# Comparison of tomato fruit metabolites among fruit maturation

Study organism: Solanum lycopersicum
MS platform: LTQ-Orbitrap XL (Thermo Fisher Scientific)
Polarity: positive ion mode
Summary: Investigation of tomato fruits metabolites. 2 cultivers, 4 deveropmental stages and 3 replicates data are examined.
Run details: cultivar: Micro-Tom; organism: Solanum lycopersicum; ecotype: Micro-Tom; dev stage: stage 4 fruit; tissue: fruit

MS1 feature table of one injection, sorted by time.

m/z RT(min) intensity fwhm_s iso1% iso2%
199.165 16.90 6.8e4 25 - -
819.734 16.90 6.7e4 6 - -
825.075 16.90 5.7e4 7 - -
659.749 16.90 5.3e4 13 66 -
626.780 16.90 5.3e4 7 - -
417.526 16.90 5.3e4 9 - -
223.060 16.90 5.2e4 78 - -
133.050 16.90 5.1e4 94 - -
577.817 16.90 5.0e4 15 - -
331.154 16.90 4.7e4 9 - -
837.706 16.90 4.4e4 6 - -
189.741 16.90 4.1e4 28 - -
636.784 16.93 2.3e5 10 60 -
641.257 16.93 2.3e5 10 123 -
428.176 16.93 1.6e5 9 48 -
656.778 16.93 1.5e5 10 55 -
482.873 16.93 1.1e5 11 65 -
679.187 16.93 6.6e4 15 - -
649.783 16.93 6.3e4 9 87 -
825.410 16.93 4.1e4 7 116 -
538.228 16.95 1.3e5 13 32 -
422.852 16.95 1.3e5 10 72 -
503.191 16.95 7.0e4 10 - -
811.919 16.95 6.2e4 49 - -
623.342 16.95 6.1e4 9 - -
646.787 16.95 6.1e4 9 42 -
577.943 16.95 4.1e4 9 - -
648.789 16.95 3.9e4 12 105 -
304.248 16.98 2.3e5 15 17 -
366.212 16.98 9.4e4 15 - -
169.122 16.98 7.4e4 14 - -
862.261 16.98 4.5e4 9 - -
552.301 17.00 5.0e4 11 - -
236.092 17.03 2.3e5 64 - -
186.076 17.03 1.5e5 118 - -
225.076 17.03 1.1e5 81 - -
207.065 17.03 8.9e4 136 - -
252.087 17.03 8.3e4 21 - -
175.060 17.03 6.6e4 31 - -
237.076 17.03 6.0e4 106 - -
235.060 17.03 5.5e4 21 - -
219.086 17.03 5.4e4 108 - -
108.044 17.03 4.8e4 84 - -
234.076 17.03 4.6e4 38 - -
219.076 17.03 4.3e4 26 - -
131.053 17.03 4.2e4 16 - -
229.071 17.03 4.2e4 94 - -
1160.403 17.06 6.2e4 10 61 -
550.213 17.09 5.1e4 12 - -
275.187 17.11 1.9e5 13 17 -
284.128 17.11 6.4e4 10 - -
446.181 17.14 1.1e5 12 - -
516.301 17.17 7.1e4 12 - -
136.062 17.17 6.8e4 21 - -
495.244 17.17 5.9e4 30 - -
1344.404 17.17 4.9e4 10 79 -
226.071 17.17 4.1e4 49 - -
497.165 17.17 4.1e4 7 - -
627.192 17.20 8.7e4 11 41 -
465.139 17.20 5.9e4 11 - -
337.222 17.20 5.1e4 10 - -
499.275 17.20 4.8e4 13 - -
208.030 17.20 4.7e4 26 - -
131.034 17.20 4.5e4 90 - -
154.086 17.20 4.0e4 21 - -
225.035 17.22 4.8e4 23 - -
157.050 17.22 4.4e4 138 - -
378.025 17.22 4.2e4 26 - -
684.213 17.22 4.2e4 8 - -
286.128 17.22 4.1e4 42 - -
290.076 17.25 9.5e4 15 - -
199.166 17.25 5.3e4 31 - -
841.240 17.25 5.1e4 8 - -
503.249 17.25 4.9e4 10 - -
222.076 17.25 3.9e4 56 - -
858.266 17.28 8.5e4 10 61 -
773.214 17.28 5.5e4 10 - -
541.265 17.28 5.5e4 10 - -
235.176 17.28 5.1e4 21 - -
600.265 17.30 7.3e4 15 38 -
400.244 17.33 2.7e5 13 26 -
700.208 17.36 2.1e5 10 34 -
432.186 17.36 1.4e5 11 21 -
521.129 17.36 1.2e5 10 23 -
249.060 17.36 6.9e4 10 - -
135.117 17.36 5.4e4 13 - -
419.191 17.36 4.1e4 11 - -
679.187 17.39 1.7e5 13 37 -
628.298 17.39 1.3e5 9 32 -
401.181 17.39 9.3e4 13 - -
580.159 17.39 7.4e4 14 - -
270.097 17.39 6.9e4 11 - -
235.185 17.39 6.9e4 34 - -
383.170 17.39 4.8e4 10 - -
327.464 17.39 4.3e4 28 - -
755.415 17.39 4.1e4 8 - -
104.071 17.39 3.9e4 13 - -
238.071 17.41 1.8e5 102 - -
146.081 17.41 1.6e5 9 - -
128.071 17.41 1.5e5 9 - -
243.086 17.41 1.2e5 12 - -
111.044 17.41 1.2e5 91 - -
271.081 17.41 1.2e5 9 - -
248.113 17.41 9.2e4 17 - -
144.066 17.41 9.2e4 136 - -
183.065 17.41 8.5e4 128 - -
198.076 17.41 7.7e4 8 - -
160.097 17.41 7.2e4 9 - -
200.092 17.41 6.5e4 32 - -
302.233 17.41 6.4e4 12 - -
242.102 17.41 5.9e4 19 - -
210.076 17.41 5.6e4 19 - -
220.060 17.41 5.0e4 27 - -
696.213 17.41 5.0e4 12 - -
159.025 17.41 4.9e4 23 - -
227.091 17.41 4.7e4 122 - -
261.097 17.41 4.7e4 9 - -
193.050 17.41 4.3e4 40 - -
268.104 17.44 7.1e4 32 - -
255.086 17.44 6.7e4 62 - -
568.239 17.46 7.1e4 9 - -
291.180 17.49 6.2e4 13 - -
730.219 17.51 3.0e5 10 29 -
470.259 17.51 2.6e5 10 23 -
476.191 17.54 7.4e4 11 - -
509.296 17.54 6.6e4 8 - -
510.254 17.54 6.4e4 11 - -
327.455 17.54 6.1e4 13 - -
475.217 17.54 4.8e4 8 - -
608.385 17.54 4.4e4 9 - -
423.075 17.56 6.1e4 16 47 -
611.193 17.58 1.2e5 9 - -
199.170 17.58 6.4e4 11 - -
611.111 17.58 5.1e4 9 - -
611.094 17.58 5.0e4 7 - -
844.135 17.58 4.9e4 8 52 -
415.591 17.58 4.8e4 15 - -
611.270 17.58 3.9e4 5 - -
581.186 17.60 3.7e5 12 29 -
1209.351 17.60 1.5e5 9 60 24
563.176 17.60 1.5e5 11 33 -
815.182 17.60 4.9e4 16 - -
449.108 17.62 2.4e5 13 23 -
152.790 17.62 9.5e4 13 - -
626.171 17.62 7.7e4 12 32 -
276.163 17.62 6.9e4 12 - -
612.139 17.62 4.8e4 12 - -
317.069 17.62 4.3e4 11 - -
325.057 17.64 1.2e5 11 - -
333.044 17.64 9.0e4 8 31 -
655.125 17.64 9.0e4 16 - -
523.138 17.64 7.4e4 13 - -
665.080 17.64 6.6e4 15 - -
612.179 17.64 6.1e4 13 - -
611.140 17.67 1.7e5 12 25 -
630.134 17.67 9.9e4 13 70 -
611.201 17.67 9.2e4 13 - -
664.072 17.67 4.6e4 15 - -
611.125 17.69 1.2e5 16 - -
633.142 17.69 9.5e4 18 - -
644.320 17.69 4.2e4 12 87 -
551.139 17.71 1.4e5 10 19 -
415.089 17.71 8.8e4 18 - -
473.202 17.71 4.9e4 11 - -
679.187 17.74 1.8e5 10 32 -
385.092 17.74 8.1e4 10 - -
1003.404 17.74 4.7e4 19 60 -
414.045 17.74 3.9e4 9 - -
388.160 17.76 3.4e5 13 17 -
444.186 17.76 4.5e4 9 - -
427.160 17.76 4.5e4 9 - -
371.206 17.76 4.4e4 13 - -
492.244 17.76 3.9e4 13 - -
785.736 17.81 5.4e4 10 - -
684.271 17.81 5.3e4 13 30 -
785.535 17.81 4.7e4 10 - -
934.501 17.81 4.2e4 8 66 -
209.154 17.81 4.0e4 22 - -
704.341 17.84 1.1e5 12 69 -
785.936 17.84 4.7e4 8 - -
785.335 17.84 3.9e4 8 - -
167.013 17.87 1.0e5 20 - -
433.113 17.87 9.8e4 11 21 -
622.307 17.87 7.4e4 17 - -
364.233 17.87 5.2e4 48 - -
334.222 17.87 5.0e4 37 - -
199.173 17.87 5.0e4 16 - -
464.213 17.87 4.0e4 12 - -
187.126 17.87 3.9e4 105 - -
842.272 17.93 1.9e5 12 38 -
568.260 17.93 7.6e4 13 - -
229.143 17.93 6.5e4 30 - -
663.192 17.93 5.3e4 15 - -
436.342 17.93 4.9e4 22 - -
595.166 17.96 3.5e5 12 30 4
287.055 17.96 1.4e5 12 - -
535.202 17.96 1.3e5 12 27 -
524.234 17.96 8.7e4 12 - -
125.986 17.96 8.3e4 25 - -
622.809 17.96 5.6e4 15 68 -
274.201 17.96 5.1e4 20 - -
213.149 17.96 4.8e4 25 - -
196.154 17.96 3.9e4 22 - -
158.003 18.00 2.1e5 31 - -
476.191 18.00 1.3e5 11 - -
183.102 18.00 1.0e5 46 - -
132.004 18.00 4.6e4 49 - -
350.217 18.00 4.0e4 23 - -
638.320 18.00 3.9e4 10 - -
314.139 18.03 5.4e4 11 - -
332.207 18.03 5.2e4 27 - -
151.035 18.03 3.9e4 25 - -
629.208 18.06 1.8e5 11 35 -
659.325 18.06 1.6e5 11 66 -
330.134 18.06 1.6e5 11 24 -
207.159 18.06 1.5e5 21 - -
235.176 18.06 8.8e4 28 - -
290.196 18.06 7.3e4 25 - -
195.123 18.06 6.2e4 42 - -
224.186 18.06 5.5e4 21 - -
252.217 18.06 5.0e4 20 - -
199.175 18.06 4.9e4 11 - -
304.175 18.06 4.1e4 64 - -
417.176 18.06 4.0e4 11 - -
352.233 18.06 3.9e4 33 - -
179.107 18.06 3.9e4 33 - -
632.320 18.09 1.8e5 11 59 -
452.213 18.09 1.7e5 14 24 -
237.187 18.09 6.5e4 27 - -
534.218 18.09 4.7e4 11 - -
241.143 18.09 4.7e4 30 - -
302.196 18.09 4.5e4 27 - -
235.175 18.12 4.7e4 42 - -
609.218 18.12 4.4e4 8 - -
360.238 18.12 4.0e4 33 - -
282.021 18.14 1.9e5 32 16 -
476.212 18.14 7.3e4 18 28 -
626.244 18.14 6.2e4 12 - -
284.018 18.17 2.2e5 17 11 28
132.102 18.17 2.1e5 17 - -
197.081 18.17 1.5e5 15 - -
179.070 18.17 7.2e4 14 - -
159.029 18.17 6.7e4 15 - -
566.244 18.17 5.0e4 12 - -
236.178 18.17 4.5e4 52 - -
624.374 18.20 3.4e5 10 37 -
549.278 18.20 2.0e5 8 60 -
1080.523 18.20 1.9e5 8 50 17
976.511 18.20 1.3e5 10 51 -
102.055 18.20 1.2e5 99 - -
1268.591 18.20 1.0e5 8 64 -
382.029 18.20 1.0e5 651 - -
118.086 18.20 7.3e4 17 - -
465.103 18.20 5.5e4 12 - -
198.076 18.20 5.4e4 84 - -
506.202 18.20 5.3e4 17 - -
165.055 18.20 4.9e4 48 - -
226.071 18.20 4.2e4 72 - -
812.443 18.23 3.5e5 10 42 8
725.347 18.23 3.5e5 10 65 -
304.248 18.23 9.2e4 12 - -
650.390 18.23 6.0e4 10 - -
462.321 18.23 5.9e4 8 - -
265.023 18.23 5.7e4 27 - -
327.464 18.23 4.5e4 10 - -
125.023 18.23 4.3e4 13 - -
219.102 18.23 4.0e4 13 - -
848.224 18.26 2.6e5 10 42 -
652.318 18.26 1.1e5 10 86 -
235.185 18.26 7.4e4 36 - -
830.453 18.26 5.7e4 10 59 -
199.171 18.26 5.1e4 19 - -
280.995 18.26 4.8e4 32 - -
376.046 18.26 4.6e4 14 - -
647.325 18.28 2.9e5 10 53 -
790.459 18.28 1.1e5 12 39 -
161.044 18.28 7.4e4 32 - -
414.045 18.28 6.7e4 14 - -
151.039 18.28 5.8e4 29 - -
536.252 18.28 5.7e4 9 - -
636.286 18.31 6.8e4 12 - -
608.268 18.31 5.5e4 173 - -
225.035 18.31 4.1e4 69 - -
225.112 18.34 5.6e4 14 - -
448.218 18.37 9.7e4 12 - -
626.390 18.37 7.6e4 11 - -
269.138 18.37 7.2e4 12 - -
431.191 18.37 4.7e4 12 - -
251.128 18.37 4.2e4 16 - -
788.443 18.40 3.2e5 11 41 -
619.260 18.40 5.7e4 12 - -
610.395 18.43 3.6e5 10 35 -
490.228 18.43 8.3e4 12 - -
625.792 18.43 7.7e4 9 62 -
1229.098 18.43 6.2e4 7 - -
467.754 18.43 5.7e4 10 - -
641.258 18.43 5.4e4 10 106 -
524.770 18.43 4.4e4 7 - -
198.097 18.46 2.4e5 45 - -
533.775 18.46 1.3e5 11 52 -
592.384 18.46 1.1e5 10 40 -
211.133 18.46 7.3e4 56 - -
636.784 18.46 6.1e4 10 43 -
934.500 18.46 4.8e4 10 - -
1210.585 18.46 4.6e4 9 - -
279.988 18.46 4.6e4 26 - -
180.087 18.49 2.2e5 45 - -
224.092 18.49 6.7e4 32 - -
109.028 18.52 6.9e4 82 - -
1249.601 18.52 5.8e4 8 115 -
378.044 18.52 4.3e4 104 - -
196.097 18.52 4.2e4 93 - -
242.102 18.52 3.9e4 43 - -
657.789 18.54 1.9e5 11 79 -
644.336 18.54 1.4e5 10 - -
755.415 18.54 1.1e5 10 36 -
644.345 18.54 1.0e5 10 63 -
644.298 18.54 9.7e4 10 68 -
644.288 18.54 6.1e4 6 71 -
206.045 18.54 5.7e4 43 - -
502.201 18.54 5.1e4 6 - -
497.211 18.54 4.9e4 8 76 -
976.511 18.57 3.5e5 10 45 22
635.807 18.57 2.8e5 10 84 -
296.106 18.57 2.6e5 13 19 -
1271.109 18.57 2.3e5 10 39 -
646.798 18.57 1.6e5 10 59 -
259.081 18.57 1.4e5 11 - -
496.877 18.57 1.2e5 8 - -
634.395 18.57 1.2e5 10 32 -
853.417 18.57 1.2e5 6 - -
554.288 18.57 1.1e5 8 - -
569.786 18.57 1.1e5 10 62 -
488.759 18.57 1.0e5 10 74 -
737.818 18.57 1.0e5 6 45 -
473.754 18.57 9.9e4 11 51 -
241.071 18.57 9.1e4 15 - -
286.238 18.57 8.3e4 11 - -
1108.554 18.57 8.1e4 10 66 -
141.179 18.57 7.1e4 10 - -
847.407 18.57 5.6e4 6 - -
327.465 18.57 5.5e4 17 - -
853.751 18.57 5.4e4 6 - -
670.788 18.57 5.2e4 8 46 -
1279.121 18.57 5.0e4 8 150 -
459.159 18.57 4.8e4 23 - -
407.733 18.57 4.4e4 6 - -
205.071 18.57 4.3e4 29 - -
662.262 18.59 1.8e5 10 106 -
677.783 18.59 9.6e4 11 66 -
436.856 18.59 8.1e4 10 65 -
442.180 18.59 6.7e4 11 84 -
472.342 18.59 5.3e4 8 - -
747.821 18.59 4.9e4 6 - -
431.530 18.59 4.2e4 11 - -
669.794 18.62 5.7e4 11 - -
1019.398 18.62 5.5e4 13 71 -
344.149 18.62 4.4e4 10 - -
1003.403 18.65 3.7e5 10 49 16
952.512 18.68 3.5e5 13 46 15
532.239 18.68 6.6e4 7 - -
841.351 18.68 5.9e4 9 - -
128.071 18.71 1.2e5 43 - -
679.187 18.71 9.7e4 10 37 -
371.206 18.71 4.8e4 15 - -
436.218 18.74 1.0e5 15 34 -
1182.351 18.74 6.7e4 13 59 -
569.186 18.74 4.0e4 11 - -
634.798 18.76 1.5e5 14 76 -
199.174 18.76 5.6e4 21 - -
213.076 18.76 5.0e4 97 - -
494.535 18.76 4.2e4 8 - -
668.755 18.76 4.1e4 13 - -
557.786 18.79 1.7e5 11 51 -
395.733 18.79 1.6e5 11 41 -
434.180 18.79 1.5e5 11 59 -
115.039 18.79 1.4e5 67 - -
326.116 18.79 1.2e5 14 - -
831.407 18.79 1.1e5 6 107 -
216.123 18.79 8.2e4 67 - -
1249.615 18.79 7.7e4 11 - -
289.092 18.79 7.3e4 45 - -
192.066 18.79 6.4e4 13 - -
136.062 18.79 6.3e4 39 - -
158.081 18.79 4.9e4 33 - -
1084.554 18.79 4.6e4 8 69 -
189.738 18.79 4.2e4 56 - -
674.271 18.79 4.0e4 9 - -
189.733 18.79 3.9e4 28 - -
461.754 18.81 2.3e5 9 45 -
487.166 18.81 1.9e5 13 20 -
476.759 18.81 1.9e5 11 41 -
645.789 18.81 1.9e5 13 56 -
650.262 18.81 1.9e5 13 102 -
619.208 18.81 1.8e5 11 24 -
837.082 18.81 1.5e5 9 118 -
861.410 18.81 1.2e5 9 129 -
665.783 18.81 1.2e5 13 58 -
488.877 18.81 9.7e4 9 61 -
611.398 18.81 8.1e4 11 - -
